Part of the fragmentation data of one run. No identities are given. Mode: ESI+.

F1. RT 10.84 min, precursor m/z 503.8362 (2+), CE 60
71.086:45 79.055:6 81.071:7 85.102:27 87.045:24 89.060:48 91.055:29 92.303:12 105.070:7 121.065:8 133.086:8 146.097:46 180.128:43 204.139:17 232.152:7 319.217:16 525.289:7 569.312:12 613.342:12 657.368:7 769.500:17 813.529:6 814.543:6 821.452:100 822.451:35 857.554:15 989.629:13 990.643:14

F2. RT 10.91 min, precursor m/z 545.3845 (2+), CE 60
85.102:20 87.045:34 89.060:100 91.055:57 92.306:9 93.070:31 95.050:34 103.055:12 105.045:4 105.070:12 107.050:5 117.070:4 119.050:3 119.086:3 121.065:52 133.086:52 146.097:10 147.080:11 163.113:3 165.091:13 175.098:3 177.112:13 200.239:3 215.900:3 289.253:10 333.279:5 870.155:3 1017.317:3

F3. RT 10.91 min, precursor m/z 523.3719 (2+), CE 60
73.029:19 85.102:35 87.045:30 89.060:100 91.055:57 92.304:12 93.070:25 95.050:26 103.055:12 105.045:5 105.070:6 107.050:3 117.070:3 119.050:3 119.086:5 121.065:60 122.068:3 133.086:51 147.080:9 149.096:3 165.091:19 177.112:11 209.117:5 289.251:13 333.279:11 404.589:3 495.830:3 881.758:3

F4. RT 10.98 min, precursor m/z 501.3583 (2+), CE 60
71.086:52 73.029:22 85.102:31 87.045:31 89.060:100 91.055:60 92.301:17 92.308:16 93.070:33 95.050:42 102.068:4 103.055:18 105.070:8 107.049:4 119.086:5 121.065:66 122.068:5 133.086:50 137.714:4 147.080:6 165.091:15 177.113:6 182.162:4 289.254:4 331.075:5 333.279:6 352.901:4 885.177:5

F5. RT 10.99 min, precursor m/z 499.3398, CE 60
52.991:1 57.071:2 60.987:1 91.055:2 132.978:2 186.104:2 209.902:2 264.077:2 428.415:2 481.327:2 499.337:100

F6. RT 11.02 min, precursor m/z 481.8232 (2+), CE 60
69.071:8 71.087:63 73.029:27 81.623:6 84.081:14 85.102:31 87.045:7 89.060:56 91.055:28 92.306:49 107.086:9 112.600:7 133.086:8 169.047:10 191.105:9 242.998:8 303.486:9 329.245:31 463.355:8 521.104:7 551.025:8 569.311:11 725.475:9 777.422:100 778.423:49 853.064:8 945.611:28 946.611:9

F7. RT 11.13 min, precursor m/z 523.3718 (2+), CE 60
73.029:22 73.066:4 79.055:4 81.071:5 85.102:22 87.045:23 89.060:100 91.055:52 93.070:27 95.050:39 95.086:4 103.055:15 105.070:6 107.050:5 119.049:4 119.085:6 121.065:54 131.070:4 133.086:42 135.080:5 147.081:5 165.091:16 177.112:16 289.253:8 495.831:6 687.425:3 783.604:3 998.150:4

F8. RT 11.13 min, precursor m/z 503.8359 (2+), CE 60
71.086:36 79.055:7 85.102:31 87.045:28 89.060:45 91.055:27 92.305:23 95.050:6 105.071:6 118.066:12 121.065:13 133.086:16 146.097:39 180.128:35 232.151:6 319.217:17 525.284:10 569.313:12 613.340:17 657.368:5 769.499:5 813.526:6 821.307:6 821.449:100 822.455:30 857.549:7 989.635:19 990.640:6

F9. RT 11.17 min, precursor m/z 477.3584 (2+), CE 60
69.071:5 71.086:22 73.029:30 73.065:4 79.055:3 80.977:2 81.071:3 85.102:16 87.045:19 89.060:100 91.055:3 92.303:17 93.071:2 95.086:3 102.068:5 133.086:46 138.946:3 177.112:16 198.664:3 384.192:3 386.673:3 447.345:3

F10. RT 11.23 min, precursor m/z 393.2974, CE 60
57.071:7 95.086:5 153.994:5 156.943:5 163.004:6 183.786:4 281.171:10 390.163:5 393.297:100

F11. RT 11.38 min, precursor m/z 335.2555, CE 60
242.209:4 265.187:4 332.815:4 335.255:100

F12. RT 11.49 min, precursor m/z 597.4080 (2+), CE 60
83.050:7 83.086:10 87.045:22 89.060:41 91.055:4 92.306:6 93.070:9 95.050:5 95.086:11 97.102:7 99.045:18 109.102:5 111.044:6 121.101:4 125.060:4 133.086:24 135.117:2 155.070:4 177.112:5 309.279:100 310.282:15

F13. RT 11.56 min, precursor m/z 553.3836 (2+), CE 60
79.055:12 81.071:23 83.050:10 83.086:15 87.045:21 89.060:44 91.059:14 92.304:8 93.070:10 95.050:4 95.086:16 97.102:6 99.045:21 107.086:3 109.101:7 111.044:9 121.101:4 133.086:20 135.117:3 225.043:18 227.022:10 266.999:3 285.009:7 299.061:8 309.279:100 310.281:14 313.180:35 355.070:11

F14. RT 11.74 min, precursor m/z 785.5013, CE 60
69.771:2 79.659:3 87.278:3 92.307:13 103.707:2 207.759:3 352.442:3 557.539:3 785.501:100

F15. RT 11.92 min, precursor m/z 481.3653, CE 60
67.055:7 120.994:3 121.913:3 207.098:24 329.243:5 381.980:3 481.366:100

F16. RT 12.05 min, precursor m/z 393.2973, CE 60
50.277:4 64.242:6 64.534:6 65.151:5 68.745:5 76.869:7 82.598:6 86.927:6 87.681:6 91.036:6 125.642:7 165.244:7 393.297:100

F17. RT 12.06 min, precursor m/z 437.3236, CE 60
52.081:1 55.055:3 67.055:2 70.066:3 81.070:2 91.055:1 286.128:1 293.746:1 437.324:100

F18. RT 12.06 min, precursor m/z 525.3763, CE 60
55.055:1 67.055:2 69.070:1 71.086:1 74.997:1 160.975:1 180.844:1 188.778:1 215.776:1 216.910:1 282.893:1 418.372:1 427.684:1 525.378:100

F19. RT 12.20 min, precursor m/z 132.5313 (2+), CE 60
59.931:8 88.005:15 88.507:7 89.003:100 89.504:7 90.001:6 91.055:4 97.010:15 97.512:8 98.008:86 98.509:7 99.006:7 99.513:5 100.015:5 100.510:37 101.011:4 105.070:3 107.013:9 109.516:10 112.018:6 115.964:17 116.974:5 117.960:79 118.968:24 119.957:4 135.970:22 140.976:5 158.986:3

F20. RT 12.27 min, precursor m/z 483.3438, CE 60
55.055:15 59.050:17 73.029:18 87.045:17 108.034:15 116.013:14 154.071:14 293.800:15 483.340:100

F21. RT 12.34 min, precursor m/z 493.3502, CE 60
55.055:24 57.071:13 67.055:16 75.999:10 79.055:10 81.071:18 83.088:10 108.904:16 181.083:22 292.061:11 313.272:13 319.990:11 437.385:11 493.349:100

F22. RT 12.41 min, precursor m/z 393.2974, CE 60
57.071:4 67.055:8 81.071:7 93.071:6 95.086:8 105.064:4 105.070:9 107.086:8 119.086:4 148.089:5 253.114:4 281.171:7 373.970:5 393.297:100

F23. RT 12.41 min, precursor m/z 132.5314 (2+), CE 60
59.931:7 73.029:3 79.997:4 88.005:14 88.507:8 89.003:100 89.503:6 90.001:7 91.055:3 97.010:12 97.512:7 98.008:82 98.509:7 99.006:7 99.513:5 100.015:4 100.510:37 101.011:3 107.013:9 109.516:11 112.018:4 115.964:13 117.960:70 118.968:22 119.957:5 135.970:19 140.975:4 158.986:4

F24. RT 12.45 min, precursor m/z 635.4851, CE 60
80.997:4 81.071:5 528.336:5 635.483:100

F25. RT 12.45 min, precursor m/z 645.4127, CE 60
55.055:17 57.071:33 59.050:18 65.076:15 79.055:15 87.045:18 89.060:26 96.037:18 274.064:16 321.358:17 327.230:33 645.413:100

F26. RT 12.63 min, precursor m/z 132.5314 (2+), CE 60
59.931:8 73.029:3 79.997:3 88.005:18 88.507:7 89.003:100 89.504:7 90.001:5 97.010:13 97.512:6 98.008:91 98.509:7 99.006:7 99.513:6 100.015:4 100.511:37 101.012:4 107.013:8 109.516:13 112.018:6 115.964:13 116.972:4 117.960:74 118.968:23 119.957:4 135.970:22 140.976:6 158.986:3

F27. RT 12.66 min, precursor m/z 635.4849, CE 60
301.351:8 507.511:7 521.197:8 635.485:100

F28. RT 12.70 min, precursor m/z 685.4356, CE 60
57.071:17 67.055:22 75.909:14 81.071:19 83.086:14 95.086:13 117.899:12 465.437:15 685.432:100

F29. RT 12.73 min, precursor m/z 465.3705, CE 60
55.055:4 67.055:4 191.104:41 350.150:4 465.370:100

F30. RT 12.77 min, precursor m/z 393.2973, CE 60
53.893:4 146.191:6 281.172:7 393.297:100

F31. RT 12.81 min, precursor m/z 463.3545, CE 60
55.055:3 175.109:3 200.238:10 201.241:4 260.243:2 311.235:38 344.137:2 373.348:2 463.355:100

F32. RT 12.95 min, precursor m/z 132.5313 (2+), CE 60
59.931:8 73.029:4 79.997:3 88.005:15 88.506:6 89.003:100 89.504:7 90.001:6 91.055:4 97.010:12 97.512:8 98.008:96 98.509:7 99.006:8 99.513:4 100.014:4 100.510:41 101.012:3 107.013:9 109.516:9 112.018:5 115.964:17 116.972:3 117.960:85 118.968:25 119.957:6 135.970:23 140.975:6

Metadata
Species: Rattus norvegicus
Mass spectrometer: Thermo Q Exactive Orbitrap
This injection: time: 2 weeks; treatment: Rhododendron molle extract; health: CCl4-induced liver fibrosis; material: feces; dose: 0.07875 g/kg body weight; sample source: RM
Data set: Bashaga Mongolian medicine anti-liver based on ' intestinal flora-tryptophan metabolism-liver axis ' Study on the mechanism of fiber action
